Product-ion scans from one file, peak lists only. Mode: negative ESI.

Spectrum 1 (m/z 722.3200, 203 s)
56.0099 ... 268
74.0235 ... 366
78.9577 ... 1000
96.0076 ... 283
96.9681 ... 542
128.0346 ... 437
300.9939 ... 587
301.0331 ... 637
527.8920 ... 318

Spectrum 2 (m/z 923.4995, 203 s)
78.9577 ... 989
92.9269 ... 294
96.9681 ... 688
127.0496 ... 774
128.0346 ... 431
130.0871 ... 285
145.0608 ... 634
165.1025 ... 443
209.0908 ... 479
301.0275 ... 1000
355.1655 ... 475
417.7842 ... 283
430.2966 ... 302
584.6293 ... 387
625.8394 ... 267
809.0869 ... 288

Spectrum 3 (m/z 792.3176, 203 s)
78.9578 ... 1000
93.0434 ... 224
96.9681 ... 731
101.0636 ... 234
118.0990 ... 194
301.0331 ... 397
610.4800 ... 223

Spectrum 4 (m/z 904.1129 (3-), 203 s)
243.0896 ... 353
300.9995 ... 422
301.0331 ... 544
312.9485 ... 328
346.0537 ... 420
412.2568 ... 330
429.9901 ... 407
448.0061 ... 1000
490.0098 ... 528
772.3864 ... 333
2035.2863 ... 331
2397.9871 ... 317

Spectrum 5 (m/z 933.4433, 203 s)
78.9577 ... 614
96.9681 ... 533
127.0512 ... 311
128.0346 ... 388
129.0264 ... 228
190.8798 ... 270
301.0163 ... 1000
413.2380 ... 286
923.8220 ... 284

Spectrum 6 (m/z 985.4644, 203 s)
78.9577 ... 1000
92.9269 ... 340
96.0086 ... 551
96.9681 ... 866
127.0496 ... 554
128.0346 ... 955
145.0965 ... 342
153.0779 ... 320
173.8309 ... 299
204.2494 ... 319
213.7637 ... 341
220.9770 ... 342
268.1617 ... 319
290.8903 ... 374
301.0219 ... 887

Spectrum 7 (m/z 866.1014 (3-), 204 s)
180.9251 ... 526
184.3429 ... 406
243.0896 ... 607
300.9995 ... 635
301.0331 ... 862
312.9485 ... 539
328.0464 ... 480
363.6870 ... 510
408.0125 ... 1000
410.2870 ... 437
426.0171 ... 812
429.9901 ... 491
580.1182 ... 458
849.5555 ... 449

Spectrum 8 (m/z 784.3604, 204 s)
78.9576 ... 1000
96.9680 ... 331
120.9690 ... 81
134.0456 ... 163
138.9793 ... 85
150.9791 ... 52
158.9249 ... 245
178.9733 ... 48
200.9341 ... 31
218.9458 ... 21
272.9579 ... 52
301.0163 ... 28
328.0464 ... 34
346.0535 ... 124
394.0810 ... 108
408.0137 ... 51
426.0251 ... 74
437.0830 ... 82

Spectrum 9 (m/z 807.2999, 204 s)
62.9437 ... 91
78.9577 ... 1000
96.9681 ... 275
113.0337 ... 130
128.0331 ... 203
134.0457 ... 231
158.9251 ... 115
222.1240 ... 139
301.0163 ... 449
312.9485 ... 193
588.3038 ... 117
659.6935 ... 100

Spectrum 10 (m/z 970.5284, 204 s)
78.9577 ... 900
96.0076 ... 407
96.9589 ... 524
96.9681 ... 743
109.0158 ... 360
127.0496 ... 1000
128.0331 ... 488
144.8978 ... 367
145.0590 ... 483
301.0051 ... 825
882.4607 ... 542

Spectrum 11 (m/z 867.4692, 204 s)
67.9778 ... 324
78.9577 ... 1000
83.8893 ... 298
96.9681 ... 868
125.8968 ... 298
128.0346 ... 368
154.0441 ... 305
301.0163 ... 945

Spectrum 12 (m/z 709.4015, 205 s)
78.9577 ... 1000
96.9681 ... 518
127.0496 ... 850
128.0346 ... 405
129.1019 ... 451
143.1444 ... 330
145.0608 ... 713
209.0940 ... 489
225.1216 ... 346
301.0219 ... 960
355.2086 ... 321
517.8047 ... 338

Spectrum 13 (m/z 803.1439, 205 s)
78.9577 ... 1000
96.0066 ... 271
96.9681 ... 754
127.0496 ... 344
128.0346 ... 497
150.0158 ... 334
177.8736 ... 296
301.0331 ... 819
316.0498 ... 884
324.1774 ... 268
348.0247 ... 342
597.5566 ... 263

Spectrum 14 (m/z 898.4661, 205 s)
78.9577 ... 1000
85.9105 ... 327
96.9579 ... 448
96.9681 ... 790
109.0402 ... 357
127.0496 ... 400
176.0716 ... 376
186.1264 ... 379
301.0331 ... 529
351.7272 ... 361
678.7217 ... 381

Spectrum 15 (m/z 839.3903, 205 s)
78.9577 ... 1000
85.0477 ... 319
96.9681 ... 678
127.0496 ... 514
128.0346 ... 673
184.1094 ... 551
301.0275 ... 802
453.1397 ... 308
676.4684 ... 310
689.8086 ... 343
697.8130 ... 351

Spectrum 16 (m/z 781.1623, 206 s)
78.9578 ... 985
96.9589 ... 141
96.9684 ... 792
127.0496 ... 139
128.0331 ... 273
167.0415 ... 316
169.0975 ... 104
181.0584 ... 125
193.0584 ... 269
210.0908 ... 127
219.0363 ... 124
221.0546 ... 154
236.0638 ... 566
250.0805 ... 119
294.0692 ... 426
301.0107 ... 316
326.0395 ... 1000
328.0592 ... 211

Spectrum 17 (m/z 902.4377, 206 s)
78.9577 ... 1000
96.9681 ... 835
116.9283 ... 429
128.0346 ... 947
132.0653 ... 295
145.9256 ... 402
154.1037 ... 333
161.1880 ... 295
236.8409 ... 313
300.8033 ... 311
301.0387 ... 559
856.8863 ... 307

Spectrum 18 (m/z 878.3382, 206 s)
78.9577 ... 1000
81.9378 ... 262
88.0394 ... 636
92.9269 ... 408
96.9681 ... 298
99.0195 ... 266
128.0346 ... 947
134.0457 ... 267
143.0452 ... 327
146.0449 ... 332
294.0692 ... 327
301.0051 ... 802
326.1729 ... 296
406.8824 ... 302
490.2544 ... 319

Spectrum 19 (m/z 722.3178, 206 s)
55.0706 ... 327
55.9479 ... 268
78.9577 ... 985
96.0076 ... 320
96.9691 ... 521
127.9616 ... 298
137.0716 ... 355
143.0470 ... 324
301.0275 ... 1000
548.4334 ... 371

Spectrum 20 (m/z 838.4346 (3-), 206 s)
182.7015 ... 175
190.7015 ... 147
223.1082 ... 297
233.6033 ... 144
235.1209 ... 274
301.0051 ... 305
301.0387 ... 199
354.2046 ... 371
441.9202 ... 169
508.3235 ... 167
589.8386 ... 155
764.3835 ... 459
765.4055 ... 221
776.3885 ... 209
794.3952 ... 1000
795.4028 ... 178
809.3835 ... 261
1380.8853 ... 172

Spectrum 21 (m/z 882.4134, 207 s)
78.9577 ... 1000
96.9681 ... 453
127.0496 ... 311
128.0346 ... 483
132.9611 ... 284
170.0934 ... 281
182.1566 ... 273
301.0051 ... 651
483.7818 ... 301
564.1218 ... 296
833.8536 ... 300

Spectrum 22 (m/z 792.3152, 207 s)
78.9585 ... 1000
96.9681 ... 614
128.0346 ... 359
145.0608 ... 310
149.0715 ... 251
160.0821 ... 266
228.0433 ... 314
301.0051 ... 504
308.2243 ... 297
409.4229 ... 302

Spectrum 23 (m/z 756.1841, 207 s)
78.9576 ... 1000
96.0076 ... 124
96.9681 ... 295
100.9895 ... 80
124.0536 ... 83
127.0512 ... 116
128.0331 ... 120
134.0457 ... 110
158.9251 ... 147
234.8849 ... 82
272.9582 ... 99
301.0275 ... 219
339.0774 ... 106
346.0606 ... 95
408.0125 ... 87
409.1207 ... 106
671.3228 ... 91

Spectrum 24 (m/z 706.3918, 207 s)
78.9577 ... 1000
96.0076 ... 583
96.9691 ... 393
128.0346 ... 634
129.1272 ... 295
131.0802 ... 414
153.0779 ... 359
170.0934 ... 506
301.0219 ... 816
373.2376 ... 383
457.6991 ... 327

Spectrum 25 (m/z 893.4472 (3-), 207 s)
196.9491 ... 338
209.0940 ... 460
222.1240 ... 635
240.1344 ... 1000
301.0331 ... 599
468.2207 ... 395
661.0051 ... 342
852.9951 ... 411
1419.2935 ... 396

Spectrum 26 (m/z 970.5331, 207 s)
78.9577 ... 875
96.9589 ... 374
96.9681 ... 597
113.0711 ... 364
127.0496 ... 602
128.0346 ... 899
134.8372 ... 350
169.0976 ... 377
197.1124 ... 363
301.0051 ... 1000
381.0048 ... 396
931.7706 ... 416

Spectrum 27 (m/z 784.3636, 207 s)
78.9577 ... 1000
96.9681 ... 311
120.9680 ... 63
127.0496 ... 29
134.0457 ... 130
138.9796 ... 81
150.9791 ... 42
158.9250 ... 201
178.9737 ... 44
200.9341 ... 36
272.9581 ... 40
301.0107 ... 35
328.0464 ... 46
346.0535 ... 122
394.0833 ... 111
408.0134 ... 53
426.0184 ... 64
437.0845 ... 69

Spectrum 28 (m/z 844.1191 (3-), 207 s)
294.9371 ... 488
300.9995 ... 748
301.0387 ... 716
306.0746 ... 430
328.0528 ... 415
391.6912 ... 438
408.0125 ... 1000
429.9901 ... 398
448.0061 ... 583
475.0710 ... 694
485.2014 ... 366
515.1837 ... 362
635.3589 ... 891
636.3573 ... 449
739.0543 ... 365
813.3283 ... 579
858.5042 ... 475

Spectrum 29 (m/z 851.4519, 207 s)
78.9577 ... 903
96.9681 ... 557
113.0337 ... 399
113.0711 ... 301
126.8899 ... 330
128.0346 ... 715
129.8691 ... 301
207.1440 ... 326
218.9667 ... 342
226.1549 ... 333
301.0051 ... 1000
388.2685 ... 311

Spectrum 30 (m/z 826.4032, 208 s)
78.9577 ... 1000
96.0076 ... 366
96.9691 ... 462
127.0512 ... 478
128.0346 ... 688
208.1075 ... 345
300.9939 ... 342
301.0275 ... 971
309.2843 ... 294
443.1996 ... 354

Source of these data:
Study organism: Rattus norvegicus
MS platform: Thermo Q Exactive HF-X Orbitrap
Preparation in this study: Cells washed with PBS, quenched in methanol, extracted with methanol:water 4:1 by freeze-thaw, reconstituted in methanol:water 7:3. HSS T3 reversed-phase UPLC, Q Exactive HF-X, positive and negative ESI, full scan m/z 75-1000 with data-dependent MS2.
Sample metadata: method: negative ion mode, reversed phase HSS T3; material: Rat H9C2 cell line; chromatography: Reversed phase; ACQUITY UPLC HSS T3 (100 x 2.1mm,1.8um)
Study: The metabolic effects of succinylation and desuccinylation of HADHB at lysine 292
